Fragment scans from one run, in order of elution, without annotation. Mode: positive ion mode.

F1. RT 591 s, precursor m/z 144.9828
121.8919 3
121.9666 100
131.9586 15
133.9615 2
144.9814 35

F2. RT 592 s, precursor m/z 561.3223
155.0288 4
156.1012 5
158.9638 4
215.1604 5
219.2120 6
282.2796 16
299.2990 4
309.3321 11
457.2787 6
470.3077 4
515.3230 19
559.3877 96
559.5172 14
561.3247 100

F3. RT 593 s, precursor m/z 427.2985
124.0873 6
165.0858 4
205.0943 5
211.0546 4
271.1899 6
289.2170 4
303.2386 6
318.2451 7
333.0916 4
336.3259 6
390.8995 4
425.2455 5
425.3833 4
427.3044 100

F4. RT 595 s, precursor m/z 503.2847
198.0918 8
335.2248 6
353.2260 9
357.2463 6
437.1989 7
447.2656 7
457.2739 20
465.0076 7
500.3697 17
500.8694 8
501.3008 9
501.3911 8
501.4404 6
503.2820 100

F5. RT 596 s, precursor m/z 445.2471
99.1181 5
121.0484 4
183.0636 4
214.1134 7
222.9889 5
341.1852 4
359.0302 5
399.2333 23
400.2385 14
427.3572 5
442.1667 5
443.2989 26
443.3348 38
445.2407 100

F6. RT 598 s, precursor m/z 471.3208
87.0414 6
115.0732 5
149.1373 5
189.1606 6
372.3699 6
425.2919 6
460.2663 7
468.2748 6
468.3091 6
468.5384 9
469.3182 6
469.3607 11
469.4226 7
471.3274 100

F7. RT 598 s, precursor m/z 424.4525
90.9771 3
130.1185 1
158.1546 2
172.1706 2
195.1220 2
200.1982 3
242.2798 2
305.0777 2
366.2005 2
369.3913 2
407.2524 2
409.2947 2
422.3813 2
424.4543 100

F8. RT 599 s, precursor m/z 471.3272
177.1590 5
190.9046 4
226.8979 5
232.9613 4
251.0495 5
291.1585 3
351.9103 5
396.9850 4
401.0474 5
403.2237 5
415.2199 4
428.9837 4
434.4029 4
471.3279 100

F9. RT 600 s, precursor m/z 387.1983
157.0678 3
175.9541 3
195.1151 3
198.0223 2
236.0541 3
266.2139 2
339.3394 2
341.1926 19
367.3317 2
372.2765 2
384.7897 3
385.2145 6
385.2584 34
387.1991 100

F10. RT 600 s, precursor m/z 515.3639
123.1158 49
180.8696 44
181.9462 44
239.1474 51
256.2645 47
312.9723 49
411.2710 46
413.2808 49
469.3155 53
512.3969 47
512.5161 93
513.3396 85
513.4203 56
513.5085 100

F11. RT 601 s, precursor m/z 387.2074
131.0723 21
175.0974 23
297.0823 10
316.9755 12
317.0863 16
327.1995 15
341.1920 45
341.9728 13
342.2010 13
357.9867 18
371.9100 16
384.2832 12
385.1949 13
385.2543 100

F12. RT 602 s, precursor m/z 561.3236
124.0903 8
190.8972 6
226.1169 9
282.2810 9
310.3145 6
457.2665 7
503.7257 6
513.3401 6
515.3096 10
516.3135 18
558.6696 7
559.3766 90
559.5187 32
561.3238 100

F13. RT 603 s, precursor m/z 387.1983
80.9435 4
283.1411 2
301.1794 3
327.2814 3
339.3574 3
341.1896 11
342.1930 4
345.0094 3
385.2552 42
387.1987 100

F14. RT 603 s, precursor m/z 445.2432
87.0446 4
138.0639 5
173.0996 4
205.0949 6
209.0099 4
236.0530 3
259.2063 4
277.0919 4
299.1494 4
399.2428 7
443.2043 4
443.2988 14
443.3320 26
445.2382 100

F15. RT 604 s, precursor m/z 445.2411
107.9685 3
170.9646 3
177.1587 4
181.0833 4
189.0889 4
193.0964 6
341.2213 4
399.2152 8
415.3091 4
416.0849 3
417.2488 3
443.3005 34
443.3371 46
445.2402 100

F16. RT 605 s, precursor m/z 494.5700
98.9818 3
119.0843 5
179.1794 3
200.1993 2
299.1976 3
336.7991 3
354.1558 3
356.2448 4
392.2076 2
425.0526 3
470.7887 2
490.8063 3
493.0096 2
494.5684 100

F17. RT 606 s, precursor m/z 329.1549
89.0601 9
98.9847 5
140.0412 6
158.9667 5
162.9050 6
190.9109 9
199.1015 6
265.1582 8
283.1564 12
327.2177 6
329.1572 100

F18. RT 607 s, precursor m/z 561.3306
87.0427 3
90.9754 5
282.1529 4
282.2758 8
309.3252 4
310.3097 11
327.3590 4
395.1715 4
515.3259 17
558.4814 5
559.3096 6
559.3818 83
559.5198 38
561.3253 100

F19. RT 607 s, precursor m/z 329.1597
93.0698 6
126.0551 7
229.9100 7
282.2741 5
283.1533 8
283.8936 5
286.2726 5
326.3835 5
327.1653 5
327.2238 14
329.1570 100

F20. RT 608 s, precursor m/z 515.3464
101.0670 43
147.0359 100
181.9482 67
249.0154 34
255.2175 32
326.9578 36
390.7490 33
445.2527 45
447.9522 45
453.0188 37
513.2262 41
513.3647 74
513.4036 91
513.5135 63

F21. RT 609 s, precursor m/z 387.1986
135.1196 7
149.1283 6
177.1727 7
247.2408 4
249.2075 5
283.1479 6
284.1590 4
317.1969 5
341.1935 16
349.2216 4
373.1734 5
385.2535 26
385.2861 18
387.1982 100

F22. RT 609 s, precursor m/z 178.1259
119.0488 13
137.1019 8
169.0094 10
178.1258 100

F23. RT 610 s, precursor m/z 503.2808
139.0926 3
261.1860 3
283.2666 3
295.1913 3
341.1972 3
399.2204 3
437.2086 4
457.2614 7
463.1849 3
485.5224 2
501.1863 2
501.3397 12
501.3814 3
503.2846 100

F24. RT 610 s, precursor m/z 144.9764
121.9658 100
122.9640 3
131.9613 13

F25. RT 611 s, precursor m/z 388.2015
232.2320 14
254.9682 10
283.1522 9
341.1960 29
371.2179 9
386.2577 27
386.3654 8
388.2046 100

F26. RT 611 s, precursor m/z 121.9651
103.9554 4
105.0672 6
121.9655 100

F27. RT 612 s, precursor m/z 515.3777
283.2631 62
284.2727 40
293.0215 70
321.1420 45
399.1526 47
399.2396 55
436.4031 45
445.2379 51
455.8167 72
469.3214 68
469.8908 66
473.0202 45
512.5148 55
513.3815 100

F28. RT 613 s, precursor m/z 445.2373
177.1208 4
275.8737 3
283.0278 2
299.1328 3
341.2010 5
398.9372 4
399.2358 12
400.2511 4
422.9861 3
427.3518 5
443.2139 3
443.2910 20
443.3395 25
445.2397 100

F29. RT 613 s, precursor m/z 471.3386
88.0469 54
132.9879 41
147.1181 50
176.9968 56
221.9879 49
254.9803 49
287.0948 43
425.3008 46
464.7532 53
468.4261 47
468.5457 100
469.0385 44
469.2004 82
469.3062 63

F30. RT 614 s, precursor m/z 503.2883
101.0616 38
159.0894 27
166.0960 26
301.1355 25
337.1625 41
357.1896 42
399.2319 51
446.2541 30
457.2818 68
458.2735 43
500.4800 39
501.3358 100
501.3835 64
501.4276 27

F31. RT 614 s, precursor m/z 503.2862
188.1031 6
189.0914 4
205.1526 4
254.9800 5
266.7175 5
299.2049 4
381.3166 7
397.2032 6
437.1848 8
445.3237 4
457.2779 6
501.3463 14
501.3800 8
503.2813 100

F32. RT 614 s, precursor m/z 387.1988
117.9602 4
161.0231 3
186.0870 2
208.9126 3
301.0638 3
319.9195 3
339.3385 2
341.1892 16
353.2965 2
377.0030 3
385.2579 19
385.3038 13
387.1982 100

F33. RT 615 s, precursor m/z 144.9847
121.9658 100
123.9622 3
131.9612 14
144.9831 26

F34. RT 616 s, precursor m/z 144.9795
77.0048 3
121.9392 4
121.9665 100
131.9631 18
133.9611 6
144.9815 29

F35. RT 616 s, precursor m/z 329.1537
90.9750 11
149.1309 10
160.9636 8
162.9053 6
194.8698 6
201.1508 5
220.8662 5
252.9592 12
263.8930 5
281.8979 6
283.1428 7
287.9959 10
327.2682 7
329.1571 100

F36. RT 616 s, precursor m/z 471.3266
230.0856 4
241.1558 5
270.1408 3
328.3189 4
342.8277 4
348.7084 5
404.9315 4
429.9759 3
447.2066 4
451.3492 5
469.2097 4
469.2952 4
469.3933 3
471.3310 100

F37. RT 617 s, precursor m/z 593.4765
81.0314 5
87.0450 5
106.9676 6
133.9716 5
309.3352 5
327.3362 9
534.3028 5
545.3381 5
590.3335 9
590.3706 13
591.2873 6
591.3579 6
591.3927 10
593.4705 100

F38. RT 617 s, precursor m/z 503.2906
117.9598 15
192.1775 21
247.2283 18
290.1187 20
411.2692 29
412.3049 21
427.2365 14
457.2481 28
457.2794 28
481.0285 14
500.3727 22
501.3436 100
501.4968 16
501.5231 15

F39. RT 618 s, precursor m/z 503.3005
115.9629 19
149.0234 14
331.1544 15
336.9987 14
357.1912 25
399.2338 14
421.0197 17
438.1943 17
457.2785 100
496.4226 17
500.3675 16
500.5046 16
501.3165 29
501.3736 52

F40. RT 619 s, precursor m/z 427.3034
90.9735 6
134.0956 9
135.9659 6
170.9966 8
191.1762 5
205.1279 5
207.1316 7
208.9119 5
366.0456 7
389.2124 11
401.2185 5
425.1534 5
425.2272 6
427.3004 100

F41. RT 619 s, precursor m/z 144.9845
121.9655 100
131.9646 12
144.9820 34

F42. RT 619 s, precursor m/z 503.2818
303.1747 4
399.2229 4
411.2685 4
456.8780 4
457.2532 8
457.2860 9
458.2653 4
461.0180 5
479.4333 5
480.5869 3
501.3402 14
501.3712 14
501.4144 4
503.2832 100

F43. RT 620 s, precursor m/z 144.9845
117.9827 2
121.9663 100
123.9635 3
131.9617 10
144.9829 29

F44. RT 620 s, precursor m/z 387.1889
167.0526 13
239.2390 8
242.1051 12
263.2440 10
341.1954 33
363.7553 23
385.2218 19
385.2583 100
385.3484 9

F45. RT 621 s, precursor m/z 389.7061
133.0855 9
166.9947 8
267.0627 7
341.1510 11
341.1975 27
341.9757 20
342.2072 11
343.2129 6
354.2105 8
387.1525 8
387.1957 100
388.1679 10
388.2024 13

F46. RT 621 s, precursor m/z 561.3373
222.9798 5
282.2732 15
308.3004 5
357.1837 6
399.2246 5
487.4297 7
515.3187 20
516.3194 8
520.9442 7
536.8852 6
559.1494 6
559.3813 100
559.5169 35
559.5949 7

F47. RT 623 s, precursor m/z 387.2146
133.0854 16
187.1607 16
227.1973 12
244.9787 17
287.2300 15
323.9476 11
339.3616 13
341.2042 10
364.9912 8
365.2668 12
371.2182 16
385.2092 26
385.2572 59
385.2876 100

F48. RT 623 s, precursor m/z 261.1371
123.0402 79
164.0652 100
220.1320 79
233.8991 57

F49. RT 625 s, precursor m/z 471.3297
121.0991 5
137.0562 5
189.0514 5
195.0225 5
279.0872 6
354.2756 6
364.0124 8
399.7993 6
412.9809 6
425.2910 7
427.2566 5
460.3571 7
469.3422 5
471.3317 100

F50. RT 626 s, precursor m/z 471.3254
133.9775 5
175.1509 5
257.2017 7
285.0855 5
302.9604 5
334.8265 7
411.1684 4
468.4073 5
468.5468 6
469.2367 6
469.3868 6
469.5407 5
469.7633 5
471.3295 100

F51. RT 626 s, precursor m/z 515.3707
80.9454 47
118.0821 47
138.0539 49
254.1509 49
327.2045 44
367.2701 44
370.2188 39
412.2691 51
469.3467 53
470.3469 42
484.4250 39
512.5078 56
513.3514 100
513.5045 95

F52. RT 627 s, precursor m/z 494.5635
80.9458 4
151.0730 3
203.1280 4
270.3161 3
313.2246 4
318.7796 4
360.3615 4
377.2276 4
435.3706 3
457.3470 6
471.9946 4
477.8175 4
489.8085 5
494.5679 100

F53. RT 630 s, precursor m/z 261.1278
153.0940 7
214.9148 6
233.9021 5
241.2771 10
259.1133 8
261.1311 100

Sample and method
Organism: Homo sapiens
Acquired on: maXis
Study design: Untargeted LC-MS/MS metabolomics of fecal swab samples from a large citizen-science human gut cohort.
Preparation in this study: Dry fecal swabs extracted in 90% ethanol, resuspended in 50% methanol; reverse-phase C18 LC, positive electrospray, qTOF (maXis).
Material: feces
Extract: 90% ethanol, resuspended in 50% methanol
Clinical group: unhealthy (not otherwise specified)
Title: AmericanGut3K dataset
Accession: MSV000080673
